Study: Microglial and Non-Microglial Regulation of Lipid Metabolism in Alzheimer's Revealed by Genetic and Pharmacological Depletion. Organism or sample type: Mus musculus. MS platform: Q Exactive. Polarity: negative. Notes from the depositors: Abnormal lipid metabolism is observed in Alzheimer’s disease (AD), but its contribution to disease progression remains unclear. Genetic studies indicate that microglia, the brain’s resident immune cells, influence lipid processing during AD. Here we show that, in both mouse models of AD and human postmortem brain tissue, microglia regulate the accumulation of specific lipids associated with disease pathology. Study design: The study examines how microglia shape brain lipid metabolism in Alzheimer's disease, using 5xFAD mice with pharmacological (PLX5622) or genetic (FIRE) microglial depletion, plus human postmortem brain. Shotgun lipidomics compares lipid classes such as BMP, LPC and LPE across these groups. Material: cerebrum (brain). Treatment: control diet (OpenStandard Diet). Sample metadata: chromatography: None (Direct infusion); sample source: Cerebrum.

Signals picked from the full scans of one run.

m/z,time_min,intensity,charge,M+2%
569.220,0.03,1.1e5,-,-
756.381,0.05,1.5e5,1,-
884.535,0.05,1.1e5,-,-
678.433,0.10,5.1e6,1,8
834.527,0.10,4.7e6,1,16
885.547,0.10,1.7e6,1,16
788.542,0.10,1.1e6,1,9
572.307,0.10,1.1e6,1,-
778.512,0.10,6.4e5,1,11
693.469,0.10,5.4e5,1,7
810.527,0.10,4.2e5,1,13
786.527,0.10,4.2e5,1,-
883.531,0.10,4.0e5,1,-
888.621,0.10,3.8e5,1,17
857.516,0.10,3.8e5,1,12
628.369,0.10,3.8e5,1,-
726.370,0.10,3.6e5,1,9
686.474,0.10,3.6e5,1,-
708.435,0.10,3.3e5,1,24
838.557,0.10,3.2e5,1,12
744.480,0.10,3.0e5,1,9
591.401,0.10,2.8e5,1,11
602.318,0.10,2.6e5,1,4
619.414,0.10,2.6e5,2,-
848.542,0.10,2.3e5,1,11
658.380,0.10,1.8e5,1,-
756.380,0.10,1.7e5,1,11
747.515,0.10,1.6e5,1,-
760.511,0.10,1.5e5,1,-
824.543,0.10,1.4e5,1,-
832.512,0.10,1.4e5,1,-
578.273,0.10,1.3e5,1,-
882.527,0.10,1.3e5,-,-
673.479,0.10,1.2e5,1,-
766.537,0.10,1.1e5,-,-
701.510,0.10,1.1e5,1,-
973.782,0.10,1.1e5,1,-
832.547,0.10,1.1e5,1,-
858.496,0.10,1.0e5,1,-
834.527,0.17,6.0e6,1,17
678.433,0.17,5.9e6,1,10
885.547,0.17,2.2e6,1,15
572.307,0.17,1.5e6,1,5
788.542,0.17,1.5e6,1,10
778.512,0.17,7.5e5,1,9
693.469,0.17,6.0e5,1,9
888.621,0.17,5.9e5,1,18
786.527,0.17,5.3e5,1,-
810.527,0.17,4.9e5,1,-
628.369,0.17,4.7e5,1,6
857.515,0.17,4.7e5,1,13
883.531,0.17,4.5e5,1,-
686.474,0.17,3.8e5,1,9
838.557,0.17,3.8e5,1,16
952.834,0.17,3.7e5,1,-
602.317,0.17,3.6e5,1,5
591.401,0.17,3.5e5,1,6
726.370,0.17,3.3e5,1,10
744.480,0.17,3.3e5,1,10
986.836,0.17,3.1e5,1,-
619.414,0.17,3.0e5,2,-
886.842,0.17,3.0e5,1,-
848.541,0.17,2.8e5,1,13
658.380,0.17,2.3e5,1,7
708.435,0.17,2.1e5,1,27
760.511,0.17,2.0e5,1,27
824.543,0.17,1.9e5,1,-
747.515,0.17,1.8e5,1,-
852.840,0.17,1.7e5,1,-
786.849,0.17,1.7e5,1,-
673.479,0.17,1.6e5,1,-
756.380,0.17,1.6e5,1,-
832.512,0.17,1.5e5,1,-
701.510,0.17,1.4e5,1,-
882.526,0.17,1.4e5,-,-
832.548,0.17,1.3e5,1,-
766.537,0.17,1.3e5,1,18
878.495,0.17,1.0e5,1,21
816.574,0.17,1.0e5,1,-
857.466,0.17,1.0e5,1,16
834.529,0.23,7.0e6,1,17
678.435,0.23,6.6e6,1,9
885.549,0.23,2.6e6,1,17
788.544,0.23,1.8e6,1,14
572.308,0.23,1.4e6,1,6
778.514,0.23,8.8e5,1,10
693.470,0.23,7.2e5,1,7
888.622,0.23,7.2e5,1,24
786.529,0.23,5.9e5,1,-
810.529,0.23,5.8e5,1,16
857.517,0.23,5.4e5,1,12
883.533,0.23,5.3e5,1,-
838.558,0.23,4.9e5,1,12
619.416,0.23,4.5e5,2,-
686.475,0.23,4.2e5,1,7
744.482,0.23,3.9e5,1,7
628.371,0.23,3.8e5,1,8
591.402,0.23,3.7e5,1,6
602.319,0.23,3.7e5,1,6
952.835,0.23,3.2e5,1,-
848.543,0.23,2.9e5,1,12
726.371,0.23,2.9e5,1,8
986.837,0.23,2.7e5,1,-
886.843,0.23,2.4e5,1,-
760.513,0.23,2.3e5,1,25
673.482,0.23,2.2e5,1,6
708.437,0.23,2.2e5,1,24
747.517,0.23,2.2e5,1,10
824.545,0.23,2.1e5,1,9
658.382,0.23,1.8e5,1,6
832.515,0.23,1.8e5,1,-
701.512,0.23,1.8e5,1,9
882.528,0.23,1.7e5,-,-
852.842,0.23,1.4e5,1,-
832.550,0.23,1.4e5,1,-
786.851,0.23,1.3e5,1,-
766.539,0.23,1.3e5,1,11
756.382,0.23,1.2e5,1,9
816.576,0.23,1.1e5,1,-
749.494,0.23,1.1e5,2,-
737.493,0.23,1.1e5,2,-
736.485,0.23,1.1e5,2,-
837.536,0.44,2.2e5,-,-
890.633,0.44,2.0e5,-,-
790.549,0.44,1.8e5,-,-
878.602,0.44,1.4e5,1,-
904.617,0.44,1.1e5,-,-
906.632,0.44,1.1e5,1,-
834.526,0.49,8.1e6,1,15
678.432,0.49,6.9e6,1,9
885.546,0.49,2.9e6,1,15
788.542,0.49,2.1e6,1,9
572.307,0.49,2.1e6,1,5
778.512,0.49,1.1e6,1,9
888.620,0.49,1.0e6,1,19
693.468,0.49,8.4e5,1,7
952.833,0.49,6.8e5,1,-
810.526,0.49,6.6e5,1,10
628.369,0.49,6.4e5,1,7
786.526,0.49,6.4e5,1,-
857.515,0.49,6.0e5,1,16
883.531,0.49,5.7e5,1,-
838.557,0.49,5.6e5,1,12
886.842,0.49,5.6e5,-,-
986.835,0.49,5.4e5,-,-
602.317,0.49,5.3e5,1,8
619.414,0.49,5.3e5,2,-
591.401,0.49,4.6e5,1,6
726.369,0.49,4.6e5,1,8
686.474,0.49,4.6e5,1,8
744.479,0.49,4.5e5,1,13
848.541,0.49,4.3e5,1,13
852.840,0.49,3.5e5,-,-
658.380,0.49,3.3e5,1,13
760.510,0.49,2.8e5,1,31
747.515,0.49,2.6e5,1,10
749.492,0.49,2.4e5,2,-
824.542,0.49,2.4e5,1,21
673.479,0.49,2.4e5,1,-
701.510,0.49,2.2e5,1,16
756.380,0.49,2.1e5,1,9
832.511,0.49,2.0e5,1,-
708.435,0.49,2.0e5,1,31
832.547,0.49,2.0e5,1,15
766.537,0.49,1.9e5,1,12
882.526,0.49,1.9e5,-,-
737.491,0.49,1.8e5,2,-
738.499,0.49,1.8e5,2,-
904.616,0.49,1.6e5,1,-
857.465,0.49,1.6e5,1,12
724.483,0.49,1.5e5,2,-
878.600,0.49,1.5e5,-,-
808.548,0.49,1.4e5,1,-
865.499,0.49,1.4e5,1,16
881.515,0.49,1.4e5,-,-
748.483,0.49,1.4e5,2,-
820.511,0.49,1.4e5,1,-
816.574,0.49,1.3e5,1,16
906.632,0.49,1.2e5,1,16
887.476,0.49,1.2e5,1,-
878.495,0.49,1.2e5,1,-
774.542,0.49,1.2e5,1,-
723.494,0.49,1.2e5,1,-
784.547,0.49,1.2e5,1,-
804.515,0.49,1.2e5,1,-
735.476,0.49,1.1e5,2,-
760.484,0.49,1.1e5,2,-
862.605,0.49,1.1e5,1,-
827.455,0.49,1.1e5,1,-
920.844,0.49,1.0e5,-,-
720.858,0.55,1.4e5,1,-
885.547,0.57,2.6e6,1,16
788.542,0.57,1.9e6,-,-
836.533,0.57,1.2e6,1,-
778.513,0.57,9.5e5,1,10
693.469,0.57,7.5e5,1,6
883.532,0.57,5.3e5,1,-
686.474,0.57,4.1e5,1,8
790.548,0.57,2.8e5,-,-
708.436,0.57,1.9e5,-,-
749.492,0.57,1.7e5,2,-
737.492,0.57,1.5e5,-,-
748.484,0.57,1.4e5,2,-
736.484,0.57,1.3e5,-,-
766.538,0.57,1.3e5,1,-
678.433,0.58,6.5e6,1,9
888.621,0.58,8.3e5,1,27
986.836,0.58,5.9e5,1,-
786.527,0.58,5.9e5,1,-
628.369,0.58,5.0e5,-,-
602.318,0.58,4.3e5,1,6
744.480,0.58,4.0e5,1,8
726.370,0.58,3.1e5,1,-
858.519,0.58,2.7e5,1,-
747.516,0.58,2.3e5,1,9
701.511,0.58,2.0e5,-,-
832.513,0.58,1.7e5,-,-
738.500,0.58,1.6e5,2,-
849.545,0.58,1.6e5,1,-
756.380,0.58,1.5e5,1,-
592.405,0.58,1.3e5,-,-
878.601,0.58,1.1e5,1,-
572.307,0.59,1.6e6,1,-
952.834,0.59,7.6e5,1,-
886.842,0.59,6.4e5,1,-
619.414,0.59,5.3e5,2,-
786.849,0.59,4.2e5,1,-
852.840,0.59,4.0e5,-,-
918.832,0.59,1.6e5,-,-
724.484,0.59,1.3e5,-,-
920.844,0.59,1.2e5,-,-
761.994,0.59,1.1e5,1,-
735.477,0.59,1.1e5,-,-
890.635,0.67,1.4e5,-,-
761.491,0.67,1.1e5,-,-
619.414,0.68,4.4e5,-,-
837.536,0.68,1.8e5,-,-
736.986,0.68,1.1e5,-,-
987.838,0.68,1.0e5,-,-
834.526,0.75,7.8e6,1,17
678.432,0.75,7.2e6,1,8
885.546,0.75,2.8e6,1,16
788.541,0.75,2.0e6,1,9
572.307,0.75,2.0e6,1,5
778.511,0.75,1.0e6,1,-
888.620,0.75,8.0e5,1,-
693.468,0.75,7.7e5,1,10
786.526,0.75,6.7e5,1,-
857.515,0.75,6.3e5,1,17
628.369,0.75,6.1e5,1,-
810.526,0.75,6.1e5,1,14
619.413,0.75,5.6e5,2,-
883.531,0.75,5.2e5,1,-
838.557,0.75,5.1e5,1,16
602.317,0.75,4.7e5,-,-
744.479,0.75,4.5e5,1,9
591.401,0.75,4.0e5,1,7
848.541,0.75,3.9e5,1,-
726.369,0.75,3.8e5,1,12
686.474,0.75,3.3e5,-,-
760.510,0.75,2.7e5,1,-
824.542,0.75,2.5e5,1,-
747.515,0.75,2.4e5,1,10
673.479,0.75,2.3e5,1,-
832.511,0.75,2.0e5,1,-
701.510,0.75,2.0e5,1,13
708.435,0.75,2.0e5,1,25
756.380,0.75,1.9e5,-,-
882.526,0.75,1.8e5,-,-
832.547,0.75,1.7e5,1,-
749.993,0.75,1.7e5,2,-
816.573,0.75,1.5e5,1,-
878.600,0.75,1.4e5,1,-
724.483,0.75,1.4e5,-,-
736.483,0.75,1.4e5,2,-
808.547,0.75,1.3e5,1,7
804.515,0.75,1.3e5,1,-
761.491,0.75,1.2e5,2,-
820.511,0.75,1.2e5,1,-
878.495,0.75,1.2e5,1,17
766.536,0.75,1.1e5,-,-
906.631,0.75,1.1e5,-,-
904.615,0.75,1.1e5,1,-
909.546,0.75,1.0e5,1,22
723.494,0.75,1.0e5,1,-
774.542,0.75,1.0e5,-,-
658.380,0.78,3.3e5,-,-
603.321,0.78,1.5e5,1,-
739.001,0.78,1.5e5,1,-
724.986,0.82,1.3e5,-,-
735.476,0.82,1.2e5,-,-
751.001,0.82,1.0e5,-,-
747.978,0.82,1.0e5,2,-
619.414,0.90,4.2e5,2,-
749.492,0.96,1.6e5,-,-
738.499,0.96,1.4e5,-,-
735.476,0.96,1.2e5,2,-
834.526,0.97,9.0e6,1,14
885.547,0.97,2.9e6,1,16
788.542,0.97,2.3e6,1,9
778.512,0.97,1.1e6,1,9
693.468,0.97,8.5e5,1,5
888.620,0.97,8.2e5,1,21
786.526,0.97,7.9e5,1,-
810.526,0.97,7.1e5,1,19
838.557,0.97,6.7e5,1,-
857.515,0.97,6.4e5,1,14
883.531,0.97,5.6e5,1,-
744.480,0.97,4.2e5,1,6
848.541,0.97,4.1e5,1,15
686.474,0.97,3.8e5,1,-
824.542,0.97,3.2e5,-,-
760.511,0.97,2.8e5,1,25
832.511,0.97,2.5e5,1,-
747.515,0.97,2.3e5,1,-
832.547,0.97,2.1e5,1,-
882.526,0.97,2.0e5,-,-
761.491,0.97,1.5e5,2,-
878.495,0.97,1.4e5,-,-
909.547,0.97,1.3e5,-,-
804.515,0.97,1.3e5,-,-
808.548,0.97,1.3e5,-,-
865.499,0.97,1.3e5,1,-
878.601,0.97,1.3e5,1,-
703.299,0.97,1.2e5,1,-
760.484,0.97,1.2e5,2,-
904.616,0.97,1.2e5,-,-
751.001,0.97,1.1e5,2,-
906.632,0.97,1.1e5,1,-
881.516,0.97,1.1e5,-,-
678.433,0.98,7.6e6,1,8
572.307,0.98,1.8e6,1,7
628.369,0.98,5.9e5,1,-
619.414,0.98,5.8e5,2,-
602.317,0.98,4.6e5,-,-
591.401,0.98,4.3e5,1,8
658.380,0.98,2.9e5,1,-
673.479,0.98,2.4e5,1,-
701.510,0.98,2.3e5,1,-
756.380,0.98,1.9e5,1,-
727.373,0.98,1.6e5,1,-
739.001,0.98,1.5e5,2,-
816.574,0.98,1.5e5,1,15
736.483,0.98,1.5e5,2,-
748.484,0.98,1.4e5,-,-
749.993,0.98,1.4e5,2,-
857.465,0.98,1.4e5,1,-
926.931,0.98,1.3e5,-,-
766.537,0.98,1.3e5,1,-
820.511,0.98,1.2e5,1,-
724.484,0.98,1.2e5,-,-
723.494,0.98,1.2e5,1,84
747.476,0.98,1.2e5,2,-
825.546,0.99,1.2e5,1,-
726.369,1.04,3.9e5,-,-
603.321,1.04,1.5e5,-,-
992.922,1.04,1.2e5,-,-
827.455,1.04,1.1e5,-,-
632.328,1.04,1.0e5,-,-
786.849,1.09,1.7e6,1,-
720.857,1.09,5.3e5,-,-
752.847,1.09,4.1e5,-,-
887.845,1.09,3.3e5,-,-
686.855,1.09,3.1e5,-,-
987.838,1.09,2.7e5,-,-
853.843,1.09,2.2e5,-,-
559.951,1.09,1.6e5,-,-
826.937,1.09,1.6e5,1,-
590.949,1.09,1.1e5,-,-
642.944,1.09,1.1e5,-,-
726.944,1.09,1.1e5,1,-
572.306,1.13,1.6e6,1,-
628.369,1.13,5.0e5,1,8
602.317,1.13,3.6e5,1,-
658.380,1.13,2.6e5,1,-
701.510,1.13,2.1e5,-,-
952.833,1.16,2.5e6,1,2
886.842,1.16,2.4e6,1,2
786.849,1.16,2.1e6,1,1
986.835,1.16,2.0e6,1,2
852.840,1.16,1.7e6,1,2
820.851,1.16,7.4e5,1,-
918.832,1.16,6.3e5,1,-
720.857,1.16,6.1e5,-,-
920.844,1.16,4.8e5,1,-
686.855,1.16,3.7e5,1,-
726.369,1.16,3.4e5,-,-
708.435,1.16,2.1e5,1,30
826.938,1.16,1.7e5,-,-
926.931,1.16,1.5e5,-,-
592.947,1.16,1.5e5,-,-
687.477,1.16,1.4e5,-,-
892.928,1.16,1.2e5,-,-
984.824,1.16,1.2e5,1,-
660.953,1.16,1.2e5,-,-
690.943,1.16,1.2e5,-,-
590.950,1.16,1.2e5,1,-
818.839,1.16,1.1e5,-,-
609.948,1.16,1.1e5,-,-
766.536,1.16,1.0e5,1,-
